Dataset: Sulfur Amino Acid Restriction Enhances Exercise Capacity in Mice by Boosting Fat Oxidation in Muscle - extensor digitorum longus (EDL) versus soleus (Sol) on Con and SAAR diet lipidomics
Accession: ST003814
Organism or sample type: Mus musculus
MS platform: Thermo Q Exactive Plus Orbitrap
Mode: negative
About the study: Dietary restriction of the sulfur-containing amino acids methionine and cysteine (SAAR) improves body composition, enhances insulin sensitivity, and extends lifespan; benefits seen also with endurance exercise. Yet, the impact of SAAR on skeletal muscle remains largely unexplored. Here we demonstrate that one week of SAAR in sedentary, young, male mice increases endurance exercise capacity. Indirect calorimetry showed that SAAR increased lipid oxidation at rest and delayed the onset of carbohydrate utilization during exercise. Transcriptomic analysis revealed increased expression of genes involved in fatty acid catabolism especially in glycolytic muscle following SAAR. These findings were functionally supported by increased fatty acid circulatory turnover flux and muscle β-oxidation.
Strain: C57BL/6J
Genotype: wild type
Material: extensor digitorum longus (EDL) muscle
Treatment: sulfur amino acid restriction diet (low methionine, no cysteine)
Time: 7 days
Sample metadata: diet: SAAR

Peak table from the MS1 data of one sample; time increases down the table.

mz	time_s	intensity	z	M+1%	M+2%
385.186	671	2.1e5	1	26	-
511.274	671	1.5e5	1	47	-
529.365	671	1.3e5	-	-	-
638.441	671	1.2e5	-	-	-
676.986	671	8.5e4	-	-	-
527.395	673	2.5e5	1	33	-
351.187	673	1.7e5	-	-	-
465.009	673	9.2e4	-	-	-
255.197	673	8.4e4	-	-	-
389.160	673	8.4e4	-	-	-
794.498	674	7.9e5	1	55	17
455.353	674	1.7e5	1	23	-
355.265	674	1.6e5	-	-	-
615.443	674	1.5e5	1	50	-
353.184	674	1.0e5	-	-	-
677.985	674	9.1e4	-	-	-
579.393	674	9.0e4	-	-	-
818.534	674	9.0e4	-	-	-
463.416	675	2.6e5	1	36	-
269.389	675	1.6e5	-	-	-
281.094	675	1.4e5	-	-	-
436.299	675	9.9e4	-	-	-
463.318	675	8.9e4	-	-	-
310.275	677	1.6e5	-	-	-
605.406	677	1.3e5	1	34	-
281.395	677	1.1e5	-	-	-
922.582	677	1.0e5	-	-	-
255.360	677	8.8e4	-	-	-
495.442	678	8.5e5	1	37	7
223.029	678	4.8e5	-	-	-
468.089	678	2.8e5	1	25	70
418.296	678	2.4e5	1	29	-
239.060	678	2.0e5	-	-	-
453.395	678	8.9e4	-	-	-
795.167	678	8.4e4	1	55	-
501.408	680	2.8e5	1	36	31
820.187	680	1.6e5	1	81	77
255.103	680	1.1e5	-	-	-
547.435	680	9.6e4	-	-	-
528.427	681	2.4e5	1	31	-
536.477	681	1.6e5	-	-	-
418.333	681	8.8e4	-	-	-
865.503	683	3.4e5	1	62	-
598.469	683	1.1e5	1	45	-
323.296	684	4.2e5	1	25	-
820.514	684	3.1e5	-	-	-
389.270	684	2.8e5	1	24	-
817.503	684	2.3e5	1	54	-
626.272	685	4.7e5	1	36	-
535.473	685	4.4e5	-	-	-
655.422	685	3.9e5	1	40	-
481.463	685	1.6e5	1	33	-
463.012	685	1.3e5	-	-	-
509.421	685	8.4e4	-	-	-
355.286	687	4.8e5	1	23	-
327.207	687	1.0e5	-	-	-
498.970	687	8.9e4	-	-	-
969.860	688	2.9e5	1	77	29
539.504	688	2.4e5	1	38	-
433.255	688	2.3e5	1	34	-
975.546	688	1.5e5	1	61	-
515.258	688	1.1e5	-	-	-
354.227	688	9.0e4	-	-	-
311.296	690	6.6e5	1	24	-
821.517	690	1.7e5	-	-	-
561.487	690	1.1e5	-	-	-
961.569	690	9.9e4	1	55	-
780.593	690	9.8e4	-	-	-
466.073	691	3.1e5	1	32	57
269.104	691	2.7e5	-	-	-
257.819	691	1.9e5	-	-	-
255.822	691	1.8e5	-	-	-
333.280	691	8.9e4	-	-	-
403.264	692	1.8e5	1	36	-
219.845	692	8.9e4	-	-	-
509.458	694	2.1e5	1	42	-
931.594	694	1.7e5	1	55	-
319.264	694	1.4e5	-	-	-
369.301	695	5.1e5	1	23	-
343.264	695	1.1e5	-	-	-
593.515	697	1.7e5	1	34	-
255.365	697	8.6e4	-	-	-
479.447	698	6.5e5	1	35	-
778.503	698	3.9e5	1	49	-
579.133	698	1.3e5	-	-	-
339.302	698	1.1e5	-	-	-
406.278	698	1.0e5	-	-	-
623.526	699	2.2e5	1	42	-
409.369	699	1.5e5	-	-	-
411.385	699	1.0e5	-	-	-
628.517	699	8.8e4	-	-	-
806.532	701	2.9e5	1	50	-
565.521	701	1.9e5	1	39	-
872.567	702	3.4e5	1	45	-
734.311	702	3.2e5	1	35	-
357.280	702	8.8e4	-	-	-
337.312	704	2.5e5	1	21	-
876.598	704	2.3e5	1	50	20
595.531	704	2.0e5	1	46	-
693.472	704	1.4e5	1	37	-
878.498	707	1.8e5	1	56	-
806.609	707	9.9e4	1	61	-
780.514	708	8.9e4	1	40	-
743.488	708	8.9e4	1	54	-
654.303	709	8.3e5	1	30	6
896.567	709	6.7e5	1	57	-
830.498	709	1.4e5	1	59	-
818.499	709	1.1e5	-	-	-
915.548	711	3.5e5	1	56	20
495.218	712	1.1e5	-	-	-
518.243	714	5.6e5	1	37	13
819.519	714	3.7e5	1	79	-
383.317	714	3.6e5	1	21	-
385.169	714	3.0e5	1	24	14
439.215	714	2.5e5	1	29	-
771.519	714	2.4e5	1	45	-
537.251	714	1.2e5	1	48	-
454.940	714	1.2e5	-	-	-
385.156	714	1.1e5	-	-	-
804.518	714	1.0e5	-	-	-
387.026	714	1.0e5	-	-	-
416.317	715	4.6e5	1	37	-
924.597	715	3.5e5	1	57	-
407.314	715	1.2e5	-	-	-
679.982	715	9.7e4	-	-	-
718.576	715	8.9e4	-	-	-
719.487	717	3.5e5	1	37	-
467.104	717	2.3e5	1	28	67
709.010	717	2.0e5	-	-	-
991.577	717	1.2e5	-	-	-
463.379	717	1.1e5	-	-	-
774.530	717	1.0e5	-	-	-
402.301	718	7.5e5	1	23	-
739.519	718	6.2e5	1	63	-
880.513	718	5.4e5	-	-	-
474.286	718	1.9e5	-	-	-
882.520	718	1.8e5	-	-	-
575.505	718	1.2e5	-	-	-
483.367	718	1.1e5	-	-	-
734.309	719	5.2e5	-	-	-
513.343	719	3.8e5	-	-	-
981.549	719	2.9e5	-	-	-
965.759	719	2.4e5	-	-	-
423.224	719	2.4e5	-	-	-
750.305	719	2.2e5	-	-	-
931.593	721	5.5e5	1	28	-
685.396	721	4.5e5	1	35	-
997.763	721	3.9e5	1	51	-
857.517	721	3.1e5	-	-	-
241.108	721	1.7e5	-	-	-
512.244	722	6.5e5	1	31	-
482.364	722	6.5e5	-	-	-
388.272	722	6.4e5	-	-	-
762.634	722	5.0e5	-	-	-
379.252	722	4.9e5	-	-	-
828.517	722	4.6e5	1	25	-
605.492	722	3.7e5	-	-	-
349.273	722	3.7e5	-	-	-
417.280	722	2.0e5	-	-	-
659.452	722	1.9e5	-	-	-
478.253	722	1.5e5	-	-	-
977.773	723	7.4e5	1	93	23
460.145	723	7.0e5	-	-	-
223.028	723	6.7e5	-	-	-
220.147	723	6.0e5	-	-	-
581.514	723	5.6e5	-	-	-
493.462	723	5.6e5	-	-	-
250.054	723	5.6e5	-	-	-
881.517	723	5.4e5	-	-	-
283.720	723	5.0e5	-	-	-
567.099	723	5.0e5	-	-	-
613.539	723	5.0e5	-	-	-
282.807	723	4.7e5	-	-	-
397.226	723	4.6e5	-	-	-
567.962	723	4.5e5	-	-	-
653.535	723	4.2e5	-	-	-
309.102	723	4.2e5	-	-	-
739.406	723	4.0e5	1	32	-
595.530	723	3.8e5	-	-	-
242.176	723	3.6e5	-	-	-
967.880	723	2.3e5	-	-	-
443.352	723	2.2e5	-	-	-
523.473	723	1.8e5	-	-	-
365.043	723	1.7e5	-	-	-
687.495	723	1.6e5	-	-	-
417.211	723	1.5e5	-	-	-
609.546	723	1.5e5	-	-	-
719.617	723	1.4e5	-	-	-
313.217	725	8.0e5	-	-	-
279.163	725	7.5e5	-	-	-
321.210	725	5.8e5	-	-	-
299.201	725	5.7e5	-	-	-
381.241	725	4.9e5	-	-	-
395.244	725	4.8e5	-	-	-
337.205	725	4.1e5	-	-	-
465.306	725	3.9e5	-	-	-
621.547	725	2.0e5	-	-	-
441.252	725	2.0e5	-	-	-
381.229	725	1.9e5	-	-	-
451.250	725	1.9e5	-	-	-
